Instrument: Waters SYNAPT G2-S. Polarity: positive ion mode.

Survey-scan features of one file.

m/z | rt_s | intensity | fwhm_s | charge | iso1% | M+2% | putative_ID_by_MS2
104.107 | 511 | 5.8e3 | 21 | - | - | - |
497.159 | 511 | 4.7e3 | 30 | - | - | - |
131.086 | 511 | 3.3e3 | 26 | - | - | - |
185.133 | 511 | 2.6e3 | 21 | - | - | - |
133.101 | 511 | 2.3e3 | 44 | - | - | - |
147.117 | 511 | 2.2e3 | 21 | - | - | - |
117.070 | 511 | 2.2e3 | 22 | - | - | - |
105.070 | 511 | 2.1e3 | 26 | - | - | - |
128.062 | 511 | 2.0e3 | 30 | - | - | - |
528.307 | 516 | 3.9e4 | 21 | 1 | 28 | - |
301.216 | 516 | 9.4e3 | 48 | - | - | - |
462.267 | 516 | 7.1e3 | 25 | - | - | - |
341.209 | 516 | 4.6e3 | 33 | - | - | - |
657.362 | 516 | 4.4e3 | 34 | - | - | - |
342.308 | 516 | 1.9e3 | 59 | - | - | - |
665.443 | 520 | 3.0e5 | 18 | - | - | - |
621.417 | 520 | 2.7e5 | 13 | 1 | 29 | - |
709.469 | 520 | 2.3e5 | 18 | - | - | - |
753.495 | 520 | 1.3e5 | 12 | - | - | - |
616.461 | 520 | 5.3e4 | 13 | - | - | - |
681.416 | 520 | 5.1e4 | 13 | - | - | - |
410.757 | 520 | 2.3e4 | 21 | - | - | - |
645.331 | 520 | 5.3e3 | 81 | - | - | - |
821.521 | 520 | 2.2e3 | 21 | - | - | - |
401.287 | 524 | 6.2e5 | 16 | 1 | 19 | - |
445.313 | 524 | 5.8e5 | 16 | 1 | 22 | - |
533.365 | 524 | 5.7e5 | 16 | 1 | 26 | - |
489.339 | 524 | 5.5e5 | 16 | 1 | 23 | - |
357.261 | 524 | 5.1e5 | 16 | 1 | 17 | - |
577.391 | 524 | 4.3e5 | 16 | 1 | 28 | - |
313.235 | 524 | 2.8e5 | 13 | 1 | 15 | - |
528.409 | 524 | 8.8e4 | 16 | 1 | 27 | - |
549.339 | 524 | 8.2e4 | 16 | - | - | - |
572.435 | 524 | 7.8e4 | 16 | - | - | - |
505.312 | 524 | 7.5e4 | 16 | 1 | 25 | - |
593.364 | 524 | 7.5e4 | 16 | - | - | - |
504.306 | 524 | 5.2e4 | 21 | - | - | - |
637.391 | 524 | 4.8e4 | 13 | 1 | 31 | - |
467.357 | 524 | 4.8e4 | 16 | - | - | - |
363.289 | 524 | 4.6e4 | 16 | - | - | - |
511.382 | 524 | 4.0e4 | 16 | - | - | - |
269.209 | 524 | 3.5e4 | 16 | - | - | - |
461.287 | 524 | 3.3e4 | 16 | - | - | - |
508.338 | 524 | 2.5e4 | 16 | - | - | - |
417.261 | 524 | 1.9e4 | 16 | - | - | - |
548.358 | 524 | 1.3e4 | 21 | - | - | - |
571.357 | 524 | 1.3e4 | 16 | - | - | - |
329.209 | 524 | 1.2e4 | 16 | - | - | - |
133.086 | 524 | 1.1e4 | 13 | - | - | - |
708.406 | 524 | 6.4e3 | 26 | - | - | - |
279.231 | 524 | 5.6e3 | 30 | - | - | - |
303.232 | 529 | 5.0e4 | 18 | - | - | - |
415.265 | 529 | 1.5e4 | 26 | - | - | - |
724.403 | 529 | 8.3e3 | 18 | - | - | - |
780.429 | 529 | 4.0e3 | 26 | - | - | - |
201.164 | 529 | 2.5e3 | 44 | - | - | - |
175.148 | 529 | 2.4e3 | 30 | - | - | - |
667.314 | 529 | 2.3e3 | 72 | - | - | - |
365.135 | 533 | 4.5e4 | 14 | - | - | - |
454.292 | 533 | 2.6e4 | 12 | - | - | - |
313.274 | 533 | 8.1e3 | 23 | - | - | - |
706.388 | 533 | 3.6e3 | 30 | - | - | - |
646.333 | 533 | 2.5e3 | 69 | - | - | - |
496.339 | 538 | 2.1e6 | 17 | 1 | 24 | 4 | LPC 16:0, C24H50NO7P [M+H]+
522.354 | 538 | 1.5e6 | 14 | - | - | - | C26H53NO7P+
518.320 | 538 | 2.8e5 | 17 | 1 | 26 | - | C24H50NNaO7P+
544.336 | 538 | 2.1e5 | 14 | 1 | 25 | - |
184.074 | 538 | 1.4e5 | 17 | 1 | 5 | - |
478.328 | 538 | 5.0e4 | 17 | 1 | 25 | - |
530.323 | 538 | 3.8e4 | 34 | - | - | - |
534.294 | 538 | 3.6e4 | 17 | - | - | - |
104.107 | 538 | 2.0e4 | 14 | - | - | - |
240.100 | 538 | 9.6e3 | 26 | - | - | - |
524.297 | 538 | 7.8e3 | 17 | - | - | - |
125.000 | 538 | 5.6e3 | 26 | - | - | - |
536.297 | 538 | 5.2e3 | 17 | - | - | - |
695.430 | 538 | 4.6e3 | 21 | - | - | - |
762.417 | 538 | 2.4e3 | 26 | - | - | - |
650.365 | 538 | 2.3e3 | 30 | - | - | - |
504.343 | 541 | 4.4e4 | 18 | 1 | 28 | - |
636.385 | 541 | 3.0e4 | 21 | - | - | - |
339.289 | 541 | 2.4e4 | 18 | - | - | - |
502.290 | 541 | 1.9e4 | 18 | - | - | - |
327.250 | 541 | 1.1e4 | 13 | - | - | - |
594.338 | 541 | 9.4e3 | 21 | - | - | - |
652.380 | 541 | 7.9e3 | 18 | 1 | 34 | - |
610.332 | 541 | 4.0e3 | 18 | - | - | - |
526.314 | 541 | 3.7e3 | 30 | - | - | - |
426.808 | 541 | 3.1e3 | 18 | - | - | - |
688.379 | 541 | 2.4e3 | 34 | - | - | - |
285.221 | 546 | 1.9e4 | 30 | - | - | - |
618.373 | 546 | 1.4e4 | 30 | - | - | - |
650.400 | 546 | 1.2e4 | 18 | 1 | 31 | - |
658.367 | 546 | 1.1e4 | 16 | - | - | - |
672.383 | 546 | 6.2e3 | 35 | - | - | - |
825.556 | 546 | 6.0e3 | 16 | - | - | - |
145.102 | 546 | 3.8e3 | 56 | - | - | - |
820.460 | 546 | 2.0e3 | 47 | - | - | - |
746.420 | 546 | 1.8e3 | 43 | - | - | - |
121.101 | 546 | 1.8e3 | 63 | - | - | - |
748.441 | 546 | 1.7e3 | 30 | - | - | - |
580.359 | 550 | 2.9e5 | 13 | 1 | 28 | - |
538.312 | 550 | 6.8e4 | 13 | 1 | 26 | - |
602.341 | 550 | 6.8e4 | 13 | 1 | 31 | - |
397.294 | 550 | 2.3e4 | 18 | - | - | - |
662.401 | 550 | 1.7e4 | 16 | - | - | - |
620.354 | 550 | 1.3e4 | 13 | - | - | - |
738.503 | 550 | 7.4e3 | 18 | - | - | - |
692.410 | 550 | 5.3e3 | 30 | - | - | - |
748.432 | 550 | 3.1e3 | 25 | - | - | - |
678.396 | 550 | 2.9e3 | 21 | - | - | - |
510.354 | 554 | 2.8e5 | 13 | 1 | 25 | - |
595.379 | 554 | 6.8e4 | 12 | 1 | 23 | - |
616.357 | 554 | 6.3e4 | 16 | 1 | 33 | - |
532.336 | 554 | 4.0e4 | 16 | - | - | - |
771.486 | 554 | 2.3e4 | 16 | 1 | 49 | - |
648.385 | 554 | 1.9e4 | 21 | - | - | - |
606.375 | 554 | 1.9e4 | 16 | 1 | 37 | - |
676.417 | 554 | 1.4e4 | 21 | - | - | - |
445.288 | 554 | 1.3e4 | 35 | - | - | - |
634.369 | 554 | 1.1e4 | 16 | - | - | - |
787.459 | 554 | 7.3e3 | 30 | 1 | 49 | - |
794.564 | 554 | 5.6e3 | 42 | 1 | 37 | - |
628.357 | 554 | 5.6e3 | 26 | - | - | - |
704.411 | 554 | 5.5e3 | 21 | - | - | - |
718.426 | 554 | 5.4e3 | 34 | - | - | - |
662.362 | 554 | 4.4e3 | 26 | - | - | - |
606.338 | 554 | 4.4e3 | 26 | - | - | - |
507.328 | 559 | 1.2e5 | 17 | - | - | - |
463.302 | 559 | 9.7e4 | 21 | - | - | - |
419.276 | 559 | 5.8e4 | 17 | - | - | - |
564.328 | 559 | 1.8e4 | 26 | 1 | 37 | - |
621.394 | 559 | 1.5e4 | 21 | - | - | - |
624.385 | 559 | 1.4e4 | 16 | - | - | - |
642.372 | 559 | 1.3e4 | 25 | 1 | 40 | - |
622.403 | 559 | 1.2e4 | 17 | - | - | - |
639.405 | 559 | 8.5e3 | 26 | - | - | - |
660.385 | 559 | 7.7e3 | 17 | - | - | - |
646.366 | 559 | 3.8e3 | 16 | - | - | - |
824.545 | 559 | 2.8e3 | 30 | - | - | - |
670.608 | 559 | 1.7e3 | 51 | - | - | - |
632.390 | 563 | 2.1e4 | 26 | 1 | 35 | - |
622.370 | 563 | 1.5e4 | 17 | 1 | 36 | - |
744.441 | 563 | 9.6e3 | 17 | - | - | - |
688.414 | 563 | 4.0e3 | 30 | - | - | - |
674.400 | 568 | 7.3e3 | 35 | - | - | - |
627.532 | 568 | 6.8e3 | 72 | 1 | 44 | - |
839.566 | 568 | 3.1e3 | 17 | - | - | - |
651.530 | 568 | 2.5e3 | 39 | - | - | - |
171.150 | 568 | 2.3e3 | 164 | - | - | - |
804.550 | 571 | 1.3e6 | 30 | 1 | 46 | 15 |
782.568 | 571 | 1.3e6 | 39 | 1 | 45 | 11 |
524.370 | 571 | 1.2e6 | 12 | 1 | 26 | 4 | LPC 18:0, C26H54NO7P [M+H]+
547.355 | 571 | 3.4e5 | 12 | - | - | - |
808.582 | 571 | 2.9e5 | 35 | 1 | 44 | 19 | C44H84NNaO8P+
820.523 | 571 | 2.0e5 | 35 | 1 | 45 | 17 |
830.564 | 571 | 1.8e5 | 30 | 1 | 45 | 18 |
786.598 | 571 | 8.9e4 | 42 | 1 | 46 | 29 | PC 36:2, C44H84NO8P [M+H]+
658.404 | 571 | 7.8e4 | 14 | - | - | - |
764.520 | 571 | 6.2e4 | 42 | 1 | 53 | - |
760.583 | 571 | 5.5e4 | 47 | 1 | 46 | 14 | PC 34:1, C42H82NO8P [M+H]+
828.548 | 571 | 4.3e4 | 30 | 1 | 49 | - |
768.551 | 571 | 4.3e4 | 67 | 1 | 41 | 27 |
745.475 | 571 | 3.5e4 | 30 | 1 | 45 | 12 |
790.535 | 571 | 2.8e4 | 42 | 1 | 50 | - |
506.359 | 571 | 2.5e4 | 17 | - | - | - |
834.596 | 571 | 2.3e4 | 35 | 1 | 49 | 27 |
756.551 | 571 | 2.3e4 | 42 | 1 | 46 | - |
792.550 | 571 | 1.9e4 | 34 | 1 | 44 | - |
778.533 | 571 | 1.7e4 | 30 | 1 | 48 | - |
744.552 | 571 | 1.6e4 | 51 | 1 | 47 | - |
812.613 | 571 | 1.6e4 | 43 | 1 | 47 | 30 |
670.403 | 571 | 1.6e4 | 38 | - | - | - |
104.107 | 571 | 1.5e4 | 26 | - | - | - |
764.444 | 571 | 1.5e4 | 30 | - | - | - |
801.682 | 571 | 1.4e4 | 46 | 1 | 57 | 18 |
660.419 | 571 | 1.3e4 | 26 | 1 | 39 | - |
787.667 | 571 | 1.0e4 | 51 | 1 | 58 | 20 |
623.501 | 571 | 9.7e3 | 46 | 1 | 45 | - |
825.559 | 571 | 9.6e3 | 35 | 1 | 57 | - |
718.535 | 571 | 8.9e3 | 55 | 1 | 41 | - |
813.682 | 571 | 8.8e3 | 51 | 1 | 55 | - |
716.520 | 571 | 8.6e3 | 46 | 1 | 42 | - |
823.663 | 571 | 7.6e3 | 26 | 1 | 54 | - |
848.545 | 571 | 7.5e3 | 30 | - | - | - |
761.450 | 571 | 7.2e3 | 35 | 1 | 62 | - |
742.534 | 571 | 7.1e3 | 42 | 1 | 43 | - |
734.567 | 571 | 6.8e3 | 47 | 1 | 44 | - |
740.519 | 571 | 6.5e3 | 46 | - | - | - |
809.647 | 571 | 6.3e3 | 17 | 1 | 57 | 26 |
815.696 | 571 | 6.2e3 | 42 | 1 | 52 | - |
621.484 | 571 | 6.2e3 | 30 | - | - | - |
518.321 | 571 | 5.6e3 | 30 | 1 | 48 | - |
799.543 | 571 | 5.0e3 | 35 | - | - | - |
812.517 | 571 | 4.5e3 | 38 | 1 | 55 | - |
835.665 | 571 | 4.1e3 | 26 | - | - | - |
732.441 | 571 | 4.1e3 | 21 | - | - | - |
816.545 | 571 | 3.5e3 | 25 | 1 | 62 | - |
749.505 | 571 | 3.4e3 | 38 | - | - | - |
806.507 | 571 | 3.2e3 | 30 | - | - | - |
625.513 | 571 | 3.1e3 | 37 | - | - | - |
577.516 | 571 | 2.8e3 | 34 | - | - | - |
649.516 | 571 | 2.7e3 | 42 | 1 | 56 | - |
769.478 | 571 | 2.7e3 | 33 | - | - | - |
433.291 | 571 | 2.4e3 | 30 | - | - | - |
736.437 | 571 | 2.4e3 | 21 | - | - | - |
814.530 | 571 | 2.4e3 | 46 | - | - | - |
630.615 | 571 | 2.2e3 | 34 | - | - | - |
802.476 | 571 | 2.1e3 | 25 | - | - | - |
796.583 | 571 | 2.0e3 | 54 | - | - | - |
785.651 | 571 | 1.8e3 | 30 | - | - | - |
482.323 | 576 | 1.9e5 | 16 | 1 | 23 | - |
550.385 | 576 | 1.0e5 | 21 | - | - | - |
341.266 | 576 | 5.9e4 | 16 | - | - | - |
464.312 | 576 | 4.3e4 | 16 | 1 | 22 | - |
504.305 | 576 | 3.7e4 | 12 | 1 | 27 | - |
297.240 | 576 | 3.2e4 | 17 | - | - | - |
341.304 | 576 | 3.0e4 | 16 | - | - | - |
664.416 | 576 | 2.7e4 | 16 | - | - | - |
687.494 | 576 | 2.3e4 | 21 | 1 | 42 | 13 |
337.273 | 576 | 1.7e4 | 16 | - | - | - |
694.403 | 576 | 1.3e4 | 12 | - | - | - |
686.398 | 576 | 1.3e4 | 16 | - | - | - |
703.468 | 576 | 1.3e4 | 16 | 1 | 56 | - |
663.463 | 576 | 1.2e4 | 21 | 1 | 42 | - |
707.489 | 576 | 1.0e4 | 16 | - | - | - |
638.399 | 576 | 9.2e3 | 30 | - | - | - |
678.431 | 576 | 7.3e3 | 25 | - | - | - |
751.516 | 576 | 7.2e3 | 21 | 1 | 56 | - |
679.436 | 576 | 6.4e3 | 21 | - | - | - |
658.508 | 576 | 5.1e3 | 21 | - | - | - |
784.477 | 576 | 3.9e3 | 25 | - | - | - |
614.482 | 576 | 3.6e3 | 21 | - | - | - |
665.512 | 576 | 3.5e3 | 16 | - | - | - |
599.500 | 576 | 3.0e3 | 42 | - | - | - |
603.533 | 576 | 2.8e3 | 42 | - | - | - |
575.501 | 576 | 2.1e3 | 72 | - | - | - |
672.419 | 580 | 2.3e5 | 12 | 1 | 32 | - |
650.437 | 580 | 9.6e4 | 21 | - | - | - |
443.333 | 580 | 2.7e4 | 17 | 1 | 23 | - |
684.418 | 580 | 2.6e4 | 21 | - | - | - |
487.359 | 580 | 2.4e4 | 21 | - | - | - |
399.307 | 580 | 2.2e4 | 21 | 1 | 21 | - |
531.385 | 580 | 1.8e4 | 17 | - | - | - |
355.281 | 580 | 1.6e4 | 21 | 1 | 22 | - |
575.411 | 580 | 1.3e4 | 17 | - | - | - |
700.411 | 580 | 1.1e4 | 17 | - | - | - |
619.437 | 580 | 1.0e4 | 21 | 1 | 31 | - |
170.097 | 580 | 6.2e3 | 111 | 1 | 21 | - |
754.439 | 580 | 6.0e3 | 38 | - | - | - |
510.435 | 580 | 5.8e3 | 21 | - | - | - |
503.334 | 580 | 4.8e3 | 29 | - | - | - |
690.396 | 580 | 4.5e3 | 16 | - | - | - |
740.441 | 580 | 4.3e3 | 25 | - | - | - |
635.410 | 580 | 3.7e3 | 25 | - | - | - |
598.486 | 580 | 2.8e3 | 16 | - | - | - |
804.482 | 580 | 2.4e3 | 33 | - | - | - |
279.093 | 580 | 2.3e3 | 68 | - | - | - |
415.281 | 580 | 2.0e3 | 16 | - | - | - |
608.391 | 584 | 7.9e4 | 12 | 1 | 32 | - |
630.373 | 584 | 4.0e4 | 12 | 1 | 31 | - |
704.449 | 584 | 1.9e4 | 30 | - | - | - |
726.429 | 584 | 1.3e4 | 12 | - | - | - |
566.343 | 584 | 7.4e3 | 16 | - | - | - |
696.419 | 584 | 2.6e3 | 21 | - | - | - |
644.388 | 589 | 1.0e5 | 17 | 1 | 33 | - |
846.539 | 589 | 3.7e4 | 35 | 1 | 48 | - |
311.255 | 589 | 2.5e4 | 17 | 1 | 18 | - |
824.556 | 589 | 2.2e4 | 30 | - | - | - |
580.359 | 589 | 2.1e4 | 17 | - | - | - |
560.367 | 589 | 1.8e4 | 13 | - | - | - |
698.434 | 589 | 1.7e4 | 16 | - | - | - |
842.564 | 589 | 1.3e4 | 17 | 1 | 49 | - |
844.524 | 589 | 1.2e4 | 35 | 1 | 34 | - |
656.388 | 589 | 1.2e4 | 17 | - | - | - |
602.341 | 589 | 1.0e4 | 17 | - | - | - |
718.457 | 589 | 8.7e3 | 30 | - | - | - |
734.434 | 589 | 7.6e3 | 13 | - | - | - |
533.377 | 589 | 7.5e3 | 12 | - | - | - |
820.583 | 589 | 7.4e3 | 38 | 1 | 50 | - |
840.584 | 589 | 4.4e3 | 17 | - | - | - |
710.435 | 589 | 4.4e3 | 17 | - | - | - |
844.486 | 589 | 4.4e3 | 29 | - | - | - |
848.565 | 589 | 2.8e3 | 47 | - | - | - |
805.051 | 589 | 2.5e3 | 38 | - | - | - |
818.562 | 589 | 1.8e3 | 35 | - | - | - |
849.557 | 589 | 1.8e3 | 26 | - | - | - |
788.521 | 589 | 1.8e3 | 65 | - | - | - |
687.546 | 589 | 1.7e3 | 29 | - | - | - |
269.226 | 592 | 5.2e4 | 13 | - | - | - |
369.351 | 592 | 3.8e4 | 17 | 1 | 27 | - |
812.503 | 592 | 2.0e4 | 17 | 1 | 42 | 19 |
538.385 | 592 | 1.6e4 | 17 | 1 | 31 | - |
700.449 | 592 | 5.0e3 | 34 | - | - | - |
818.604 | 592 | 2.3e3 | 29 | - | - | - |
842.511 | 592 | 1.8e3 | 30 | - | - | - |
173.079 | 592 | 1.8e3 | 89 | - | - | - |
678.466 | 597 | 3.9e3 | 34 | - | - | - |
732.552 | 601 | 5.4e4 | 20 | 1 | 42 | - |
754.533 | 601 | 3.3e4 | 17 | 1 | 38 | - |
770.507 | 601 | 8.8e3 | 12 | 1 | 40 | 29 |
830.513 | 601 | 3.0e3 | 25 | - | - | - |
784.583 | 606 | 1.5e5 | 20 | 1 | 46 | - |
823.542 | 606 | 1.1e4 | 29 | 1 | 21 | 21 |
794.059 | 606 | 3.6e3 | 17 | 1 | 24 | - |
747.492 | 606 | 2.8e3 | 32 | - | - | - |
762.579 | 609 | 2.2e3 | 29 | - | - | - |
369.297 | 609 | 2.1e3 | 20 | - | - | - |
758.523 | 609 | 1.8e3 | 29 | - | - | - |
758.568 | 613 | 6.6e5 | 29 | 1 | 43 | 11 | PC 34:2, C42H80NO8P [M+H]+
781.049 | 613 | 9.4e3 | 29 | 1 | 22 | 14 |
770.055 | 613 | 1.8e3 | 29 | - | - | - |
780.550 | 617 | 1.1e6 | 17 | 1 | 44 | - |
796.523 | 617 | 2.4e5 | 17 | 1 | 43 | 17 |
721.475 | 617 | 2.7e4 | 17 | 1 | 45 | 13 |
737.449 | 617 | 8.3e3 | 17 | 1 | 32 | 19 |
848.538 | 617 | 6.4e3 | 52 | 1 | 50 | - |
574.383 | 617 | 4.7e3 | 20 | - | - | - |
829.539 | 617 | 4.6e3 | 17 | 1 | 21 | - |
845.531 | 617 | 4.4e3 | 20 | - | - | - |
552.400 | 617 | 3.6e3 | 20 | - | - | - |
597.485 | 617 | 3.0e3 | 17 | 1 | 43 | - |
575.504 | 617 | 2.7e3 | 20 | - | - | - |
788.541 | 621 | 2.4e3 | 32 | 1 | 50 | - |
644.597 | 621 | 1.7e3 | 36 | - | - | - |
760.483 | 626 | 8.9e3 | 37 | - | - | - |
738.470 | 626 | 6.5e3 | 20 | - | - | - |
782.497 | 626 | 4.7e3 | 17 | - | - | - |
604.601 | 626 | 3.0e3 | 32 | 1 | 40 | - |
644.591 | 626 | 2.9e3 | 25 | - | - | - |
772.521 | 626 | 2.7e3 | 17 | - | - | - |
794.045 | 626 | 2.0e3 | 17 | - | - | - |
759.507 | 626 | 1.7e3 | 21 | 2 | 61 | - |
836.540 | 629 | 2.0e3 | 28 | - | - | - |
413.265 | 646 | 6.6e3 | 16 | 1 | 31 | - |
641.510 | 646 | 4.6e3 | 20 | 1 | 43 | - |
657.483 | 646 | 3.4e3 | 16 | 1 | 44 | - |
615.494 | 649 | 6.2e3 | 16 | - | - | - |
631.468 | 649 | 3.6e3 | 16 | - | - | - |
844.545 | 654 | 1.9e3 | 25 | - | - | - |
834.598 | 658 | 1.6e4 | 28 | 1 | 56 | 15 | PC 40:6, C48H84NO8P [M+H]+
643.524 | 658 | 2.3e3 | 20 | 1 | 55 | - |
820.544 | 658 | 1.8e3 | 28 | 1 | 42 | - |
659.499 | 658 | 1.7e3 | 23 | 1 | 59 | - |
790.557 | 662 | 1.6e4 | 25 | 1 | 50 | 14 |
812.539 | 662 | 1.2e4 | 28 | 1 | 43 | 10 |
338.342 | 662 | 7.0e3 | 20 | - | - | - |
772.546 | 662 | 4.1e3 | 24 | 1 | 47 | - |
828.516 | 662 | 4.1e3 | 32 | 1 | 51 | - |
802.535 | 662 | 2.1e3 | 28 | 1 | 55 | - |
816.572 | 662 | 2.0e3 | 25 | 1 | 46 | - |
838.557 | 666 | 8.2e3 | 25 | 1 | 26 | 12 |
840.541 | 666 | 7.7e3 | 32 | - | - | - |
826.511 | 666 | 4.1e3 | 12 | - | - | - |
617.510 | 666 | 3.1e3 | 24 | 1 | 37 | - |
633.485 | 666 | 1.8e3 | 17 | - | - | - |
772.525 | 669 | 1.2e4 | 32 | - | - | - |
794.534 | 669 | 1.0e4 | 15 | 1 | 15 | - |
769.545 | 669 | 4.2e3 | 36 | - | - | - |
818.527 | 669 | 3.8e3 | 20 | 1 | 36 | - |
441.297 | 669 | 2.2e3 | 23 | - | - | - |
826.526 | 669 | 1.7e3 | 20 | - | - | - |
312.326 | 674 | 6.8e3 | 25 | - | - | - |
828.552 | 674 | 4.1e3 | 20 | 1 | 37 | 10 |
643.425 | 678 | 2.1e3 | 28 | - | - | - |
717.507 | 686 | 2.9e3 | 25 | 1 | 35 | 20 |
724.605 | 686 | 2.1e3 | 20 | 1 | 29 | - |
778.536 | 691 | 3.7e3 | 51 | - | - | - | PC 36:6, C44H76NO8P [M+H]+
800.526 | 691 | 2.1e3 | 32 | - | - | - |
701.531 | 691 | 1.9e3 | 20 | 1 | 40 | - |
217.105 | 694 | 2.3e3 | 144 | - | - | - |
708.510 | 706 | 1.1e5 | 16 | 1 | 44 | 11 |
663.452 | 706 | 3.9e4 | 16 | 1 | 41 | - |
685.434 | 706 | 3.2e4 | 20 | - | - | - |
804.552 | 710 | 2.2e4 | 35 | 1 | 47 | - | PC 38:7, C46H78NO8P [M+H]+
826.534 | 710 | 1.1e4 | 35 | 1 | 53 | 25 |
842.508 | 710 | 4.9e3 | 32 | 1 | 68 | 25 |
705.485 | 710 | 2.5e3 | 21 | - | - | - |
655.469 | 710 | 1.9e3 | 12 | - | - | - |
779.538 | 710 | 1.8e3 | 40 | - | - | - |
800.517 | 710 | 1.7e3 | 40 | 1 | 48 | - |
830.568 | 714 | 3.2e4 | 20 | 1 | 45 | - |
803.535 | 714 | 3.7e3 | 44 | - | - | - |
754.536 | 714 | 2.0e3 | 48 | 1 | 47 | 15 |
810.599 | 738 | 1.2e4 | 48 | 1 | 53 | 16 | PC 38:4, C46H84NO8P [M+H]+
848.559 | 742 | 2.7e3 | 40 | 1 | 47 | - |
848.552 | 747 | 2.8e3 | 60 | 1 | 45 | - |
792.551 | 747 | 2.6e3 | 36 | 1 | 47 | 30 |
743.519 | 754 | 3.1e3 | 20 | - | - | - |
780.551 | 758 | 5.1e4 | 28 | 1 | 49 | - | PC 36:5, C44H78NO8P [M+H]+
802.534 | 758 | 2.3e4 | 23 | 1 | 49 | - | C44H78NNaO8P+
818.508 | 758 | 1.2e4 | 20 | 1 | 47 | - |
798.547 | 758 | 2.2e3 | 12 | - | - | - |
794.507 | 762 | 8.9e3 | 35 | - | - | - |
821.517 | 762 | 2.5e3 | 33 | - | - | - |
731.538 | 762 | 2.0e3 | 21 | - | - | - |
829.054 | 767 | 3.1e3 | 28 | 1 | 27 | - |
786.605 | 770 | 2.6e3 | 28 | - | - | - | PC 36:2, C44H84NO8P [M+H]+
758.570 | 782 | 2.0e3 | 20 | - | - | - |
102.128 | 790 | 3.4e3 | 17 | - | - | - |
